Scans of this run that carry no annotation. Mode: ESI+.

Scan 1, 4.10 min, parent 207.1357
207.1377 = 100.00;
194.0213 = 13.54;
191.0676 = 8.29;
188.9548 = 8.84;
188.1251 = 9.94;
185.0977 = 14.09;
178.0397 = 8.29;
165.1137 = 9.12;
164.1191 = 9.67;
162.9410 = 10.50;
156.1681 = 5.25;
151.0928 = 9.12;
151.0738 = 4.70;
149.0960 = 10.50;
134.0100 = 13.81;
131.0059 = 5.80;
122.0182 = 10.50;
107.0818 = 8.84;
84.9593 = 8.01

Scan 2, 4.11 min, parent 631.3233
600.2578 = 10.54;
574.0835 = 10.22;
501.9545 = 12.46;
465.2203 = 9.91;
464.0374 = 14.38;
462.2572 = 11.18;
456.2987 = 35.79;
455.2900 = 66.80;
450.2112 = 10.22;
442.0757 = 11.50;
425.1794 = 10.22;
422.8928 = 10.86;
380.0960 = 10.54;
364.9206 = 15.98;
351.1929 = 9.91;
342.0967 = 11.18;
339.8745 = 12.14;
338.0369 = 12.78;
319.1995 = 14.06;
303.2090 = 10.54;
285.1106 = 10.54;
244.0425 = 12.14;
238.9538 = 10.86;
233.1144 = 14.06;
223.0639 = 11.50;
195.1073 = 10.86;
190.9632 = 21.08;
165.0926 = 100.00

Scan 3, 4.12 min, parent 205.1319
205.1314 = 100.00;
197.0409 = 7.69;
190.1234 = 6.81;
187.0814 = 7.47;
182.1244 = 7.69;
181.1268 = 11.87;
180.9726 = 7.47;
178.0909 = 7.69;
177.9874 = 7.03;
169.0838 = 7.25;
167.9963 = 6.59;
164.9729 = 8.57;
164.1143 = 11.87;
163.1148 = 16.70;
149.0922 = 4.83;
149.0153 = 5.27;
145.1046 = 5.49;
139.0251 = 7.25;
131.0697 = 4.39;
130.0642 = 8.13;
121.9475 = 5.71;
111.0447 = 8.57;
96.0155 = 5.49;
87.0487 = 13.62;
80.9473 = 5.93;
79.0203 = 6.81

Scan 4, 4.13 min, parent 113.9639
113.9629 = 100.00;
90.9501 = 7.67

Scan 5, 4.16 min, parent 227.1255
227.1269 = 100.00;
225.1478 = 4.96;
206.9762 = 4.67;
205.0331 = 4.38;
205.0121 = 5.98;
202.9593 = 3.65;
198.0531 = 7.01;
195.1265 = 6.71;
194.0585 = 4.67;
186.9517 = 3.80;
185.0983 = 14.89;
184.9932 = 9.34;
181.9498 = 5.40;
181.1010 = 4.82;
169.0508 = 7.89;
168.9087 = 5.26;
167.1016 = 4.67;
166.9998 = 5.84;
165.9659 = 5.55;
165.0063 = 7.01;
163.1484 = 4.23;
163.1148 = 5.84;
157.9908 = 4.53;
150.9732 = 4.82;
143.9951 = 4.09;
141.0003 = 5.26;
98.9784 = 3.65;
96.0400 = 5.11

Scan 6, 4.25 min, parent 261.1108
261.1093 = 100.00;
256.9554 = 4.83;
255.0564 = 6.62;
245.1520 = 7.12;
243.1534 = 10.94;
224.9413 = 9.42;
220.9655 = 13.99;
203.0522 = 4.07;
176.9764 = 3.31;
168.9253 = 7.38;
158.9689 = 13.99;
157.0244 = 11.19;
156.9746 = 7.89;
153.9574 = 8.14;
145.0641 = 6.11;
136.0360 = 10.43;
135.9438 = 9.92;
121.1017 = 8.40;
99.9866 = 11.45;
80.9489 = 6.36

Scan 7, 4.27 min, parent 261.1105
261.1108 = 100.00;
243.0865 = 2.63;
234.0903 = 5.62;
225.0845 = 7.02;
221.1176 = 5.09;
217.0328 = 7.54;
216.0330 = 5.09;
206.9315 = 5.44;
201.1177 = 7.19;
187.0320 = 4.03;
173.0037 = 9.83;
165.0584 = 7.89;
159.8917 = 4.91;
158.9732 = 6.14;
145.0672 = 5.44;
141.9616 = 6.32;
129.0910 = 6.49;
127.0379 = 4.21;
119.0875 = 3.51

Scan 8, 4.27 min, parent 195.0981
195.0971 = 97.09;
177.1348 = 38.41;
177.1162 = 29.70;
177.0590 = 22.47;
172.9958 = 30.43;
171.0628 = 31.89;
170.9678 = 30.43;
164.0720 = 17.38;
154.1268 = 21.74;
154.0743 = 31.89;
153.0223 = 13.05;
152.9328 = 28.99;
137.0978 = 23.91;
135.0418 = 100.00;
126.0089 = 16.67;
109.9533 = 7.97;
98.9841 = 23.18;
97.9908 = 27.53;
84.9603 = 36.23;
83.0872 = 24.64;
83.0512 = 19.57

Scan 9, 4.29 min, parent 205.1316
205.1339 = 100.00;
192.0424 = 4.03;
182.0074 = 3.53;
179.1013 = 5.79;
178.1214 = 7.06;
175.0508 = 6.80;
164.1876 = 10.08;
163.0072 = 7.56;
121.9438 = 7.81;
103.0361 = 9.83

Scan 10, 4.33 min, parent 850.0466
850.0379 = 10.87;
810.0018 = 4.69;
808.9982 = 21.74;
807.9954 = 100.00;
790.2202 = 3.19;
700.8704 = 3.28;
700.0826 = 4.59;
695.9737 = 4.59;
675.9837 = 10.50;
645.2775 = 3.19;
618.1039 = 3.66;
584.9385 = 3.66;
564.9680 = 4.22;
519.0975 = 3.47;
448.3093 = 3.94;
339.9334 = 3.66;
320.9264 = 3.28;
280.9250 = 3.38;
278.9296 = 3.19;
256.9612 = 4.69;
245.9383 = 8.25;
236.9586 = 3.38;
232.0063 = 3.84;
227.9265 = 3.56;
203.0623 = 3.66;
184.0757 = 3.19;
155.0704 = 3.56;
129.0667 = 3.38

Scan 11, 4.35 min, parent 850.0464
850.0474 = 22.12;
810.0083 = 5.94;
808.9987 = 20.57;
807.9989 = 100.00;
720.1437 = 3.56;
678.7936 = 3.93;
675.9857 = 9.14;
635.9636 = 3.93;
563.9687 = 4.30;
543.9551 = 4.84;
530.0717 = 3.56;
501.0050 = 3.75;
497.0977 = 3.75;
480.3345 = 3.75;
444.7680 = 3.66;
441.9860 = 3.75;
420.9001 = 3.66;
412.9314 = 3.66;
391.9348 = 4.30;
388.9913 = 4.02;
359.9659 = 5.85;
348.9787 = 3.84;
327.9871 = 5.85;
297.9315 = 4.57;
284.8713 = 3.93;
280.8535 = 3.75;
234.9575 = 3.56;
142.9364 = 4.75

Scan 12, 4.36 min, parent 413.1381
411.2179 = 10.23;
358.9942 = 5.52;
353.1734 = 5.92;
351.1873 = 4.71;
339.8976 = 4.57;
332.8435 = 7.00;
322.8378 = 5.11;
274.8918 = 4.98;
273.1647 = 7.00;
271.2086 = 5.92;
254.1984 = 7.14;
253.1972 = 8.88;
230.8908 = 4.71;
204.1071 = 4.71;
198.1269 = 4.57;
195.1750 = 4.98;
194.9734 = 5.38;
184.1252 = 5.25;
173.1301 = 5.25;
165.0601 = 4.85;
160.9492 = 8.75;
159.1245 = 6.60;
147.1201 = 5.79;
143.0873 = 7.94;
142.9384 = 100.00;
132.0906 = 12.51;
121.1038 = 4.57;
79.0536 = 6.19

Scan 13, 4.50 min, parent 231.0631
231.0643 = 100.00;
219.0589 = 9.01;
212.0693 = 9.24;
207.0160 = 7.86;
196.1342 = 5.54;
193.0431 = 10.85;
190.9694 = 9.24;
188.9668 = 11.78;
186.9555 = 6.46;
186.0437 = 9.01;
184.1662 = 8.31;
184.0711 = 8.31;
180.0651 = 12.47;
180.0255 = 9.24;
175.0321 = 6.01;
163.0356 = 6.70;
161.0142 = 15.71;
147.1211 = 11.55;
144.9953 = 4.39;
125.9858 = 6.93;
122.0081 = 6.46;
115.0500 = 8.31;
107.0894 = 12.24;
86.0980 = 12.47

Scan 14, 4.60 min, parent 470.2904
470.2850 = 100.00;
468.3536 = 2.75;
467.3191 = 3.96;
465.5594 = 2.84;
449.3049 = 3.44;
442.8752 = 2.67;
426.6924 = 4.13;
425.2479 = 2.75;
411.9498 = 3.70;
409.1680 = 4.64;
391.1685 = 3.44;
369.1298 = 2.92;
346.9321 = 3.01;
341.1664 = 2.67;
331.2145 = 2.75;
318.9121 = 2.84;
288.9858 = 2.67;
248.2032 = 3.44;
241.0723 = 2.75;
232.9904 = 3.27;
217.0191 = 2.75;
203.0545 = 3.70;
197.1332 = 5.07;
165.0910 = 3.18;
165.0423 = 2.84;
135.0383 = 3.01;
125.1007 = 2.58;
90.9781 = 4.21

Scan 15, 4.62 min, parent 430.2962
430.2994 = 100.00;
412.2967 = 15.03;
373.0208 = 9.56;
359.0372 = 15.03;
356.0977 = 9.56;
355.9482 = 11.75;
337.2490 = 18.58;
335.1116 = 11.20;
293.0995 = 13.11;
289.1236 = 11.47;
277.0456 = 9.84;
259.1323 = 18.85;
249.9651 = 10.93;
248.9621 = 11.20;
239.1355 = 9.56;
233.0938 = 9.84;
215.1848 = 9.56;
213.1593 = 15.03;
197.1311 = 9.29;
194.9356 = 15.30;
161.1340 = 17.48;
159.1376 = 12.29;
159.1178 = 22.40;
157.0999 = 10.93;
147.1179 = 11.47;
123.1131 = 13.39;
120.0136 = 13.39;
81.0702 = 9.01

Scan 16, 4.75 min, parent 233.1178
233.1191 = 100.00;
215.1031 = 3.13;
205.1209 = 14.55;
178.0968 = 2.26;
177.0896 = 12.15;
174.0970 = 8.59;
173.0964 = 91.85;
173.0599 = 2.04;
163.0279 = 2.40;
156.0855 = 2.47;
155.0867 = 11.13;
147.1109 = 2.33;
146.1089 = 3.78;
145.1027 = 30.27;
133.0988 = 1.89;
129.0702 = 2.11;
128.0592 = 3.13;
121.0672 = 4.00;
121.0252 = 2.98;
117.0688 = 5.75;
97.0654 = 2.62;
84.9590 = 2.33;
81.0445 = 2.33;
80.9555 = 2.69

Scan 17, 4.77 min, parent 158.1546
158.1562 = 100.00;
139.1109 = 6.32;
118.9580 = 8.95;
102.0918 = 18.95

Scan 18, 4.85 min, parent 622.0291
622.0325 = 100.00;
558.0104 = 2.81;
540.0047 = 8.27;
477.9850 = 3.39;
455.9891 = 2.29;
450.3227 = 20.70;
432.3117 = 40.97;
414.3044 = 12.65;
393.9726 = 4.14;
357.2773 = 5.82;
339.2701 = 6.95;
331.9528 = 4.24;
321.2570 = 9.20;
290.9263 = 4.00;
287.9527 = 2.45;
267.9405 = 2.65;
247.9306 = 3.58;
245.9385 = 3.23;
243.9401 = 2.89;
229.1989 = 2.26;
227.9274 = 2.92;
217.1579 = 2.54;
211.1544 = 2.18;
201.1597 = 2.51;
161.1306 = 3.72;
158.0805 = 2.37;
149.1313 = 3.17;
76.0390 = 2.51

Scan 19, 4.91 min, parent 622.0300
622.0289 = 100.00;
608.3549 = 2.12;
558.0248 = 3.26;
541.0187 = 1.92;
540.0023 = 7.25;
477.9870 = 2.87;
475.9977 = 4.30;
455.9957 = 3.19;
450.3208 = 11.32;
433.3162 = 2.36;
432.3095 = 15.82;
415.3017 = 2.77;
414.3015 = 31.64;
413.9792 = 4.27;
412.2876 = 1.97;
393.9715 = 2.15;
339.2696 = 12.90;
331.9498 = 2.15;
321.2591 = 2.80;
287.9438 = 2.05;
269.9361 = 1.94;
254.9258 = 3.11;
224.1256 = 1.89;
215.1759 = 4.25;
212.9151 = 1.99;
167.9366 = 1.86;
133.0986 = 2.28;
76.0398 = 1.97

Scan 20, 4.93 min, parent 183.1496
183.1460 = 61.52;
167.1431 = 11.84;
165.1299 = 11.18;
161.0086 = 10.86;
159.9738 = 28.30;
157.1418 = 15.47;
156.1403 = 100.00;
143.9955 = 9.54;
142.9981 = 12.50;
141.9593 = 33.89;
123.1213 = 6.58;
116.9698 = 10.86;
100.9898 = 12.83;
83.9564 = 11.51;
76.0966 = 4.61

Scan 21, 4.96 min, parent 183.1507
183.1540 = 24.41;
181.0921 = 11.77;
179.9802 = 10.59;
164.0873 = 8.83;
161.9691 = 12.06;
159.9697 = 30.30;
156.1375 = 100.00;
142.9612 = 10.30;
141.9610 = 22.64;
141.0269 = 10.59;
139.0723 = 9.70;
129.9476 = 10.00;
124.0607 = 8.53;
114.9331 = 10.59;
113.9648 = 8.83;
110.9589 = 8.53;
103.0788 = 14.12;
98.9665 = 7.94

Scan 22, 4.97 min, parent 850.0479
850.0403 = 22.01;
847.4381 = 6.58;
847.1760 = 4.91;
837.4900 = 4.03;
809.0015 = 16.99;
808.0027 = 100.00;
728.8143 = 4.52;
689.9041 = 4.22;
675.9828 = 14.54;
645.0709 = 4.32;
609.1791 = 4.13;
588.7628 = 7.17;
560.1335 = 4.13;
543.9593 = 8.15;
523.9519 = 5.11;
451.9474 = 4.03;
431.9495 = 4.22;
430.9793 = 4.42;
331.2343 = 4.42;
299.9333 = 7.76;
257.1904 = 4.13;
236.9690 = 4.52;
227.9290 = 5.70;
221.1027 = 7.76;
175.9856 = 5.11;
173.1249 = 5.80;
170.0630 = 4.03;
155.0048 = 4.42

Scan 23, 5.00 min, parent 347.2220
347.2258 = 70.65;
343.1035 = 6.43;
332.1230 = 7.25;
329.2159 = 36.57;
300.9293 = 6.43;
286.1928 = 6.92;
283.1646 = 5.93;
267.1128 = 7.91;
263.9720 = 8.73;
245.0699 = 5.93;
228.1226 = 8.90;
217.1223 = 18.62;
216.9945 = 5.93;
215.1413 = 12.52;
214.1004 = 7.25;
213.8041 = 7.25;
205.1246 = 6.26;
204.1157 = 9.39;
203.1067 = 33.76;
202.1039 = 11.20;
188.0835 = 11.36;
175.1114 = 11.86;
173.0986 = 5.76;
165.0912 = 100.00;
148.1189 = 7.75;
137.1324 = 6.76;
133.1042 = 6.09;
120.0626 = 5.93

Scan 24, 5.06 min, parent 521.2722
521.2663 = 100.00;
519.2233 = 13.55;
516.4965 = 15.03;
508.0014 = 13.79;
507.5016 = 42.36;
502.0896 = 9.36;
498.4919 = 46.56;
482.3487 = 11.82;
481.0038 = 12.07;
453.9529 = 11.08;
423.0858 = 8.87;
415.0479 = 9.11;
396.1615 = 10.84;
375.0896 = 13.31;
372.8239 = 8.87;
346.2470 = 14.53;
345.2386 = 52.20;
345.1638 = 10.59;
327.2339 = 9.36;
293.2849 = 9.85;
287.2461 = 8.87;
256.9378 = 10.35;
224.0314 = 9.61;
204.9513 = 9.11;
203.1785 = 10.10;
199.0232 = 16.99;
143.0872 = 18.47;
136.1194 = 10.35

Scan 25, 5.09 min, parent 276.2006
274.2818 = 4.71;
262.1936 = 3.99;
261.1680 = 8.42;
260.1790 = 18.54;
259.1763 = 100.00;
258.1992 = 5.71;
233.1330 = 3.71;
229.9924 = 6.99;
227.9456 = 4.28;
215.0869 = 7.14;
196.0924 = 5.42;
192.9435 = 3.99;
185.9290 = 5.14;
185.1360 = 4.71;
182.1625 = 11.84;
182.0778 = 5.42;
181.1587 = 16.98;
163.1493 = 6.27;
144.0697 = 6.70;
129.0939 = 3.85;
127.0749 = 5.14;
123.0438 = 7.56;
121.1060 = 7.28;
115.1119 = 4.57;
113.1003 = 7.42;
111.0816 = 3.71;
97.1021 = 3.85;
83.0868 = 4.42

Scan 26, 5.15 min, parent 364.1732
364.1724 = 100.00;
362.2253 = 5.12;
362.1889 = 6.56;
353.0540 = 5.53;
349.2579 = 4.71;
343.1823 = 5.53;
342.0848 = 6.97;
327.2480 = 5.74;
322.9643 = 6.35;
313.7955 = 9.22;
305.2073 = 5.33;
304.1516 = 18.65;
289.0640 = 6.35;
245.0491 = 5.74;
242.9912 = 8.40;
233.1960 = 13.94;
227.1753 = 5.53;
217.9516 = 10.04;
217.1890 = 5.94;
217.1123 = 6.35;
205.1290 = 5.94;
201.0820 = 11.88;
195.0599 = 6.56;
182.8892 = 6.97;
181.0855 = 7.79;
179.0116 = 7.99;
163.1269 = 6.97;
161.0969 = 6.76

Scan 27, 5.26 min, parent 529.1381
507.5087 = 12.14;
479.0674 = 7.90;
406.1828 = 11.94;
392.0969 = 7.51;
353.1870 = 8.28;
350.1415 = 9.44;
329.0451 = 7.13;
326.0604 = 10.21;
325.0590 = 100.00;
325.0078 = 12.14;
320.0064 = 7.71;
317.9749 = 7.51;
307.0464 = 14.45;
305.2399 = 7.32;
299.0224 = 8.48;
274.9816 = 7.90;
266.9455 = 8.86;
248.9171 = 6.93;
243.0517 = 11.76;
241.0512 = 6.93;
233.0172 = 6.74;
226.0473 = 6.74;
225.0474 = 23.69;
207.0319 = 13.29;
178.9716 = 6.74;
178.1145 = 18.69;
162.0766 = 7.13;
117.0968 = 7.32

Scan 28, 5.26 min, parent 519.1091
519.1122 = 84.62;
516.9489 = 18.27;
507.4942 = 24.04;
498.4924 = 33.18;
429.2354 = 17.79;
427.2173 = 21.15;
426.7143 = 20.68;
407.2031 = 41.36;
365.1812 = 24.52;
364.0583 = 20.19;
363.0560 = 23.07;
335.0394 = 25.95;
333.0474 = 52.39;
329.1233 = 21.15;
315.0274 = 100.00;
297.0378 = 20.19;
274.0356 = 20.68;
269.0034 = 21.15;
265.1149 = 20.19;
251.0233 = 38.94;
243.1459 = 23.07;
233.0071 = 28.86;
225.0420 = 46.63;
207.0369 = 16.82;
189.0184 = 41.36;
163.0073 = 34.62;
146.0934 = 25.95;
91.0024 = 28.86

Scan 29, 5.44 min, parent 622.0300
622.0289 = 100.00;
609.0181 = 3.43;
540.0095 = 10.38;
477.9908 = 12.05;
475.9868 = 4.08;
458.0028 = 2.87;
393.9711 = 4.79;
332.9590 = 4.03;
332.9362 = 2.57;
331.9548 = 3.43;
292.9183 = 2.92;
290.9296 = 3.33;
289.9418 = 5.95;
269.9375 = 2.92;
250.9117 = 2.67;
248.9163 = 3.68;
246.9164 = 5.75;
245.9377 = 10.83;
237.1481 = 2.52;
228.9136 = 5.90;
226.9193 = 4.39;
225.9286 = 3.98;
224.9182 = 4.33;
177.1099 = 3.02;
155.1031 = 2.57;
135.1229 = 2.57;
133.0820 = 3.07;
125.9897 = 3.12

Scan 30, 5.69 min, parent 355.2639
355.2661 = 100.00;
353.2729 = 16.50;
353.2019 = 11.45;
337.1673 = 11.79;
325.6613 = 11.45;
323.3278 = 14.14;
319.2383 = 13.13;
315.1116 = 21.22;
305.0644 = 12.12;
296.1890 = 11.45;
279.0780 = 16.50;
275.1994 = 17.85;
268.1251 = 12.79;
266.1755 = 10.77;
266.1369 = 11.45;
251.0262 = 12.12;
227.0342 = 10.77;
225.1062 = 11.79;
213.1573 = 14.14;
209.1337 = 20.54;
189.0210 = 25.59;
174.1345 = 11.11;
171.0107 = 14.14;
167.1061 = 22.90;
165.1265 = 11.11;
145.1009 = 31.32;
133.0989 = 19.86;
81.0694 = 26.61

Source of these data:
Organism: Homo sapiens
MS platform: maXis 4G
Preparation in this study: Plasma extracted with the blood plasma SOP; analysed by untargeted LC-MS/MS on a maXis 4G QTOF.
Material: blood plasma
Clinical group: liver cirrhosis
Project: Nobel twin study blood plasma
